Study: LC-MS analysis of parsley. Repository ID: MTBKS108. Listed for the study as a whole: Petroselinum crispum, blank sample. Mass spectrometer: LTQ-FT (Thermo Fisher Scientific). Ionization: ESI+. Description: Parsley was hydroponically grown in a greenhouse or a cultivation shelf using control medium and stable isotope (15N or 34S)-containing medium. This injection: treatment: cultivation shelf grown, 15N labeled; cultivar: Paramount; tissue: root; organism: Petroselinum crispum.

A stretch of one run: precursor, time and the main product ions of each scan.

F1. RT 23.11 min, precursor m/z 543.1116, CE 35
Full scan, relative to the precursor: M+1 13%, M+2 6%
* 233.0869/6
* 309.1309/10
* 319.0752/5
* 336.1558/11
* 337.0939/100
* 412.2335/16
* 413.0857/74
* 525.2735/13

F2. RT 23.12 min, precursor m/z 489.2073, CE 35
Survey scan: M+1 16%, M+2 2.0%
* 148.9215/69
* 208.9930/67
* 383.1589/100

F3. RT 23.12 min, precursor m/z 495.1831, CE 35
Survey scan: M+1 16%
* 153.0029/12
* 171.0180/29
* 315.2066/31
* 333.2493/100
* 477.2567/60

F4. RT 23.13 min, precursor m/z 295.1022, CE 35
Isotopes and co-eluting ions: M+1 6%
* 97.0025/22
* 114.9659/60
* 132.8763/31
* 144.9448/38
* 169.0377/7
* 175.0438/6
* 176.9876/5
* 204.8528/6
* 240.9680/32
* 249.1270/41
* 250.0895/7
* 258.9843/73
* 277.0411/100

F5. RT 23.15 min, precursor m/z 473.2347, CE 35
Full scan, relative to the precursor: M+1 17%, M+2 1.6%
* 133.1205/15
* 175.0434/9
* 208.9637/5
* 241.1119/5
* 247.1809/5
* 258.8472/18
* 265.1711/100
* 294.9944/24
* 340.7123/7

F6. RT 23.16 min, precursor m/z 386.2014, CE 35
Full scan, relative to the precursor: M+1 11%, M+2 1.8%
* 205.1637/6
* 219.1239/11
* 230.0615/6
* 247.0544/14
* 258.2972/4
* 259.0405/8
* 265.1725/41
* 266.1863/23
* 295.0982/32
* 313.9522/4
* 349.3939/8
* 350.2211/14
* 367.1589/100
* 368.2495/53

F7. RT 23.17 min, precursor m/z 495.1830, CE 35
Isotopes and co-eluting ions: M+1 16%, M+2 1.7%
* 153.0311/12
* 171.0613/29
* 315.2104/24
* 333.2352/100
* 477.2785/64

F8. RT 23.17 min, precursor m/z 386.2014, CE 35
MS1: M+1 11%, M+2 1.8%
* 144.9429/10
* 162.9050/29
* 208.8533/100
* 325.0388/39

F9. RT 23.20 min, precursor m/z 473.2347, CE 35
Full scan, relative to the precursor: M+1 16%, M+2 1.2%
* 132.9598/21
* 175.1263/15
* 208.9044/7
* 258.8900/5
* 265.1140/100
* 294.9543/30
* 309.0482/4
* 379.8949/4
* 427.0985/5

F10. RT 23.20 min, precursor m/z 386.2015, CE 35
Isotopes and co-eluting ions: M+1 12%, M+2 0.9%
* 132.9897/4
* 175.2073/4
* 205.1599/4
* 221.1368/4
* 223.0807/6
* 247.1289/5
* 258.7700/10
* 265.1398/52
* 266.1186/45
* 294.8958/15
* 301.3394/6
* 343.0991/7
* 349.2813/7
* 350.2790/23
* 367.0935/66
* 368.1872/100
* 380.0465/5

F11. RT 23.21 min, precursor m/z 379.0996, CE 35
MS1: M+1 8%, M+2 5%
* 123.0081/7
* 201.2416/12
* 216.0522/12
* 247.0168/93
* 260.9750/16
* 262.9911/57
* 265.2806/14
* 269.0062/12
* 272.9495/16
* 277.0383/28
* 282.7762/16
* 317.2235/12
* 318.1931/17
* 333.1408/47
* 333.8716/11
* 361.1568/100
* 361.7617/6

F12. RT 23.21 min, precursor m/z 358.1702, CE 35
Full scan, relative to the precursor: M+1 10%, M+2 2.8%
* 259.0897/10
* 294.9889/100
* 295.8647/34
* 340.0419/10
* 340.8644/78
* 341.9142/8

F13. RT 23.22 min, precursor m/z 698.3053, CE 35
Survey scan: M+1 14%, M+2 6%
* 499.2379/45
* 566.8752/100

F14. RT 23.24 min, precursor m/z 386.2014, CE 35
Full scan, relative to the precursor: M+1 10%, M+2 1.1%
* 133.1378/8
* 146.9719/11
* 205.2043/23
* 206.1041/7
* 229.1776/6
* 247.1847/6
* 265.1568/86
* 266.0443/52
* 294.8833/30
* 302.2524/6
* 331.2281/7
* 339.1757/7
* 349.2349/17
* 365.9783/4
* 367.3661/100
* 368.2580/78

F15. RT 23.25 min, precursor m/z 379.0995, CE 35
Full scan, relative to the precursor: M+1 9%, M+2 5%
* 134.8696/5
* 142.8488/5
* 205.2423/8
* 206.1660/6
* 217.0347/4
* 244.9165/10
* 247.1371/87
* 256.1778/11
* 261.1288/6
* 279.0589/7
* 289.1896/6
* 302.9363/6
* 314.2060/15
* 314.8424/11
* 319.0541/12
* 331.2177/5
* 333.9464/25
* 361.1428/100

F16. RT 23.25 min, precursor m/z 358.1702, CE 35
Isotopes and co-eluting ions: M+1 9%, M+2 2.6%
* 114.9383/4
* 208.8410/13
* 259.0849/13
* 294.8372/100
* 296.0287/30
* 312.9740/4
* 340.7204/61
* 341.7238/29

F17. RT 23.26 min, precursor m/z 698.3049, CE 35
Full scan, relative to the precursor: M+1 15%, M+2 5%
* 329.0939/44
* 490.7051/60
* 495.1735/43
* 529.0189/76
* 563.4968/47
* 567.2083/43
* 669.1317/100

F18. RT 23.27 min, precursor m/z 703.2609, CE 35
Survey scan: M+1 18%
* 362.9781/100
* 393.1622/55
* 517.1815/45
* 542.8364/45
* 667.6147/60
* 684.6485/50

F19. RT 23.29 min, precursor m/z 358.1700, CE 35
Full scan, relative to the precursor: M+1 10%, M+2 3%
* 114.9190/12
* 151.0558/8
* 197.0473/4
* 208.9569/5
* 258.2661/8
* 258.9592/23
* 259.9440/7
* 294.9358/100
* 295.9214/14
* 340.8391/80
* 341.8076/25

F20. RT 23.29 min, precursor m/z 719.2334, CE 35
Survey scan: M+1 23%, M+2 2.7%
* 377.0763/80
* 396.2504/100
* 425.2763/59
* 525.0305/59
* 674.1332/59

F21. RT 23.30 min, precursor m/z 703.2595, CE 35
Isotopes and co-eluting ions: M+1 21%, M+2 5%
* 573.5964/81
* 686.1937/100

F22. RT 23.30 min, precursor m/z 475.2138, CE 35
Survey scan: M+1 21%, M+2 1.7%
* 134.8313/64
* 163.0371/37
* 183.0933/17
* 243.1425/14
* 289.0631/17
* 294.9146/95
* 313.1930/40
* 356.8504/36
* 383.3410/26
* 415.4354/24
* 444.9258/16
* 457.3144/100

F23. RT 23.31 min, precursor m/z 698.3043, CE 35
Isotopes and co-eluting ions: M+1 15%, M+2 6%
* 341.1560/100

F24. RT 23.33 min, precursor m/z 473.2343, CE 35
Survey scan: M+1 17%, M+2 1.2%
* 132.9940/13
* 134.0226/24
* 176.1050/16
* 265.0836/100
* 266.2469/81
* 294.9021/28
* 340.9542/20
* 343.0392/13
* 428.4685/28
* 432.5080/18
* 438.4316/13
* 466.0137/28

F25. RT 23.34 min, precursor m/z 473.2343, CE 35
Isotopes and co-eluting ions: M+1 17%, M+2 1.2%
* 133.8480/10
* 247.0627/16
* 255.2567/12
* 265.2575/5
* 266.1441/43
* 267.2564/24
* 289.2105/18
* 294.1042/11
* 295.0049/32
* 312.8917/100
* 324.8502/11
* 327.1977/7
* 415.3884/11
* 431.5081/8
* 437.9953/22
* 457.0799/38
* 465.3710/18

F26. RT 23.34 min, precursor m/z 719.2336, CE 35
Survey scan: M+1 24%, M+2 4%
* 364.8597/42
* 379.1389/30
* 539.3458/45
* 587.1087/100

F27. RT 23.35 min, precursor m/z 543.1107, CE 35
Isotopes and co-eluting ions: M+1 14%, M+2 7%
* 233.0897/5
* 309.0776/8
* 337.0148/100
* 338.1295/20
* 413.0937/97
* 414.0681/17
* 525.2495/12

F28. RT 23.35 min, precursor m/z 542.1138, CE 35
* 232.0595/4
* 233.0875/6
* 308.1655/5
* 309.1401/8
* 319.0690/5
* 335.9890/100
* 337.0922/57
* 394.1172/5
* 411.4039/14
* 412.1544/81
* 413.1594/24
* 524.2828/13

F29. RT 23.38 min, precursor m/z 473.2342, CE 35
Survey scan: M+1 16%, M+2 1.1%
* 133.9864/46
* 176.1192/13
* 258.7649/22
* 259.7105/26
* 265.0515/100
* 266.2069/14
* 294.9843/22
* 312.0487/19
* 335.3078/8
* 340.9263/7
* 356.1175/6
* 357.1180/12
* 369.0653/11
* 386.6860/8
* 417.3780/8
* 461.2690/14

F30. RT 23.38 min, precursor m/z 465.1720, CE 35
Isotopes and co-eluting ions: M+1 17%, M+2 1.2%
* 171.0491/6
* 315.2382/8
* 333.1748/100
* 447.2190/7

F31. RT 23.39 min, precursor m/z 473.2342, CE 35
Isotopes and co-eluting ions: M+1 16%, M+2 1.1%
* 134.0383/28
* 264.8732/45
* 265.7391/27
* 267.2443/26
* 288.8994/16
* 294.8948/91
* 312.9476/78
* 324.9420/24
* 342.2507/12
* 342.9200/16
* 344.1917/14
* 355.1559/33
* 357.3039/13
* 377.0869/12
* 407.0371/16
* 439.1195/17
* 457.2843/100

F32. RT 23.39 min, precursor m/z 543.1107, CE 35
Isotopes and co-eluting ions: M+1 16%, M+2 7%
* 233.0609/4
* 309.0977/8
* 319.1398/4
* 337.0079/94
* 338.0410/23
* 413.0529/100
* 414.0967/27
* 525.2159/12
* 526.2056/6

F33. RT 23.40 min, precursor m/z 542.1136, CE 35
* 233.1656/7
* 308.1361/6
* 309.0676/8
* 336.0437/100
* 337.1408/55
* 411.0314/5
* 412.0986/87
* 413.2246/27
* 524.2640/16

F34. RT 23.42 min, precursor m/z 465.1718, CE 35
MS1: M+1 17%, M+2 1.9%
* 171.0520/6
* 315.2340/9
* 333.1792/100
* 447.2693/8

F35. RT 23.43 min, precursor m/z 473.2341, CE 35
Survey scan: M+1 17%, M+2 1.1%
* 134.0573/46
* 174.9569/18
* 221.0406/19
* 224.0099/12
* 258.9669/14
* 259.7271/14
* 265.2443/100
* 266.1108/55
* 300.7196/18
* 303.8148/22
* 341.8096/46
* 374.2583/29
* 376.2510/15
* 384.2802/16
* 411.9828/12
* 415.3905/10
* 427.9109/12
* 443.6984/20
* 456.2060/73

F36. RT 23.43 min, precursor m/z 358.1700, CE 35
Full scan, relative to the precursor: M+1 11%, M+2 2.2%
* 150.0123/7
* 209.0511/8
* 226.0377/5
* 258.3035/13
* 258.9964/23
* 294.2747/15
* 294.9062/100
* 340.2178/20
* 340.8917/68

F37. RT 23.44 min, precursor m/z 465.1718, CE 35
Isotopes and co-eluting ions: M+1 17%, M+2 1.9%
* 171.0483/7
* 315.1234/7
* 316.1611/6
* 333.1600/100
* 334.2607/68
* 447.2305/7
* 448.2921/8

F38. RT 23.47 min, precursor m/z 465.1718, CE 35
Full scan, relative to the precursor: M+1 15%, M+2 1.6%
* 170.9976/6
* 315.2324/8
* 333.1557/100
* 447.2842/8

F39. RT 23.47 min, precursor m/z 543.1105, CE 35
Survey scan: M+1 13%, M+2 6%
* 233.0834/6
* 309.1039/9
* 336.2515/16
* 337.1312/100
* 412.2567/21
* 413.1204/76
* 525.2870/12

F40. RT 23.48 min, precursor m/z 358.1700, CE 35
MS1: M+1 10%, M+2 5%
* 114.8986/5
* 208.9043/20
* 225.2265/7
* 226.0670/17
* 258.1285/12
* 258.8562/30
* 294.9143/100
* 351.3711/5

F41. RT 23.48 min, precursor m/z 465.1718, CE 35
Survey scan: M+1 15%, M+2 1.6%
* 171.1073/7
* 315.1858/7
* 316.2592/6
* 333.1855/100
* 334.1803/91
* 447.2358/4
* 448.2905/9

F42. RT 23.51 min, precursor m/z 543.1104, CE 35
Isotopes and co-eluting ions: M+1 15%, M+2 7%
* 233.1007/7
* 309.1351/11
* 319.1894/4
* 336.2052/15
* 337.0601/100
* 412.0973/16
* 413.1226/81
* 525.2008/12

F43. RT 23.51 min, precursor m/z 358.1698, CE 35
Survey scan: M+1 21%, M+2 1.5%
* 209.2036/4
* 226.1243/8
* 258.7690/20
* 294.3184/17
* 294.9957/100
* 298.0448/4
* 339.4094/10
* 340.1982/12
* 340.8356/68

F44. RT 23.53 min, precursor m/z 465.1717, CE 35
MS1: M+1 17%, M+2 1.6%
* 171.0163/8
* 315.2183/11
* 316.1288/8
* 333.2007/100
* 334.2457/79
* 447.4046/5
* 448.3134/12

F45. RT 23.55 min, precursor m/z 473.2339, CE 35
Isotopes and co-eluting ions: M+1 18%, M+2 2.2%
* 132.9337/20
* 144.8465/7
* 175.0683/6
* 240.9547/8
* 265.1050/100
* 291.0841/6
* 295.1779/26
* 313.3355/5
* 341.0270/15
* 465.0850/11

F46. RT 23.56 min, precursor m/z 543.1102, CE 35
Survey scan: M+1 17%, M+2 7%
* 233.1100/5
* 309.1461/9
* 319.1441/5
* 336.0074/10
* 337.0677/100
* 412.0909/13
* 413.1846/76
* 525.3006/13

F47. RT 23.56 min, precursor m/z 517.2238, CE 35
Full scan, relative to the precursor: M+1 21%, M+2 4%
* 204.9910/100
* 206.9338/6
* 340.9869/8
* 366.7909/8
* 399.1623/29
* 481.2166/8
* 499.3677/11

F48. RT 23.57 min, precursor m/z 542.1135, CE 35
* 233.0648/6
* 308.0282/13
* 309.1641/7
* 318.0777/5
* 319.2396/5
* 335.9896/95
* 337.1136/64
* 411.1174/11
* 412.0763/100
* 413.0952/21
* 524.2706/13

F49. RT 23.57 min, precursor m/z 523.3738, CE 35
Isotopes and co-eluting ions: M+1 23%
* 183.0385/100
* 347.3130/10
* 353.7620/9
* 360.1596/7
* 361.1339/13
* 375.3153/10
* 379.2438/18
* 381.1312/11
* 391.0169/58
* 425.4247/11
* 475.2039/13
* 504.4872/9
* 505.4814/29

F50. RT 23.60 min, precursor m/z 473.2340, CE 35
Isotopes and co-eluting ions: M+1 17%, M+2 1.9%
* 133.0360/34
* 265.0659/100
* 293.1266/6
* 295.0838/22
* 339.3337/6
* 340.9934/21
* 397.0154/9
* 427.3062/8
* 441.0162/5
* 455.1444/26
* 464.6934/9

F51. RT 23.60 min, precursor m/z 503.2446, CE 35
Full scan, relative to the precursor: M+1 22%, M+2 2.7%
* 159.0412/13
* 177.0754/16
* 209.2172/31
* 253.3078/41
* 256.9459/47
* 287.0504/21
* 327.3493/22
* 371.2722/15
* 373.0361/21
* 416.9302/18
* 443.2029/12
* 471.1968/15
* 485.1380/100

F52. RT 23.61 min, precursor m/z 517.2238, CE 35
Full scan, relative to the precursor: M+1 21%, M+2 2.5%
* 204.9192/100
* 279.2542/12
* 324.9612/11
* 337.0883/25
* 341.2486/19
* 342.9521/14
* 347.7025/11
* 360.1955/19
* 369.0433/8
* 387.0817/12
* 394.9229/21
* 399.1723/45
* 409.0953/13
* 499.1544/46

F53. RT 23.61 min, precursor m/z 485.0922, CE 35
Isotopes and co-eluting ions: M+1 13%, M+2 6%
* 354.2176/6
* 355.1493/100
* 467.2664/10

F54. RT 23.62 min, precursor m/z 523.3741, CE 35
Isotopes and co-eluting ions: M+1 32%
* 183.0529/100
* 211.0544/9
* 236.1472/14
* 309.2834/10
* 333.2129/18
* 351.1280/18
* 361.0637/54
* 391.4190/29
* 416.9499/16
* 425.2653/13
* 437.4327/26
* 479.2777/8
* 487.2913/19
* 505.1214/15

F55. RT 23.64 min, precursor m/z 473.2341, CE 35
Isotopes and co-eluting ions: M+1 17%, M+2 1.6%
* 162.8938/10
* 174.9389/15
* 265.0525/100
* 339.4036/13
* 426.9419/27
* 432.4202/15
* 437.4809/11
* 455.1716/27

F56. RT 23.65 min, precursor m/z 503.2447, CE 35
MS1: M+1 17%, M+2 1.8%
* 209.1328/17
* 239.1405/100
* 243.0352/23
* 257.2065/89
* 307.0706/20
* 309.3552/31
* 322.1029/25
* 325.1173/29
* 353.2326/57
* 371.1556/23
* 373.2121/86
* 387.2419/20
* 405.2555/18
* 422.2878/27
* 427.1747/21
* 431.2692/23
* 467.1029/18
* 485.2553/94

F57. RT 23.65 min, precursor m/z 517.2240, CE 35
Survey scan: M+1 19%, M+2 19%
* 187.1235/8
* 204.9653/100
* 328.6667/9
* 336.9240/7
* 338.9733/8
* 341.3630/16
* 346.8990/8
* 355.2087/17
* 385.2433/17
* 398.9539/62
* 411.1879/11
* 427.1989/14
* 454.9367/6
* 474.3670/7

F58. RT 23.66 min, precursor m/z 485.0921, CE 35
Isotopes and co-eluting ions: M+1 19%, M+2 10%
* 355.0710/100
* 467.2408/7

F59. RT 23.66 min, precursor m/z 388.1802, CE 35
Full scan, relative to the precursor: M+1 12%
* 144.9024/7
* 162.8860/19
* 208.8809/100
* 325.0059/98
* 341.9777/4
* 343.8796/5

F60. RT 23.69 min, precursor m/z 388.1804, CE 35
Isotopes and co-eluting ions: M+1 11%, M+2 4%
* 144.9795/11
* 162.9318/28
* 208.8633/100
* 325.0298/95
* 370.1131/25
* 370.8625/34

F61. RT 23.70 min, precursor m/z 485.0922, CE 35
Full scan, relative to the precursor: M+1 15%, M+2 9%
* 354.3583/7
* 355.0826/100
* 467.2674/9

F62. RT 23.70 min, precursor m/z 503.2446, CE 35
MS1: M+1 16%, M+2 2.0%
* 256.8503/33
* 270.9208/30
* 271.9076/44
* 325.9816/25
* 386.0614/100
* 430.8017/71
* 458.0153/33
* 486.1018/49

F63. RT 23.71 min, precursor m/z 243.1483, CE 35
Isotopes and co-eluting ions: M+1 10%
* 84.9971/20
* 129.0549/31
* 145.0742/15
* 169.0513/4
* 197.0328/100
* 215.1706/5
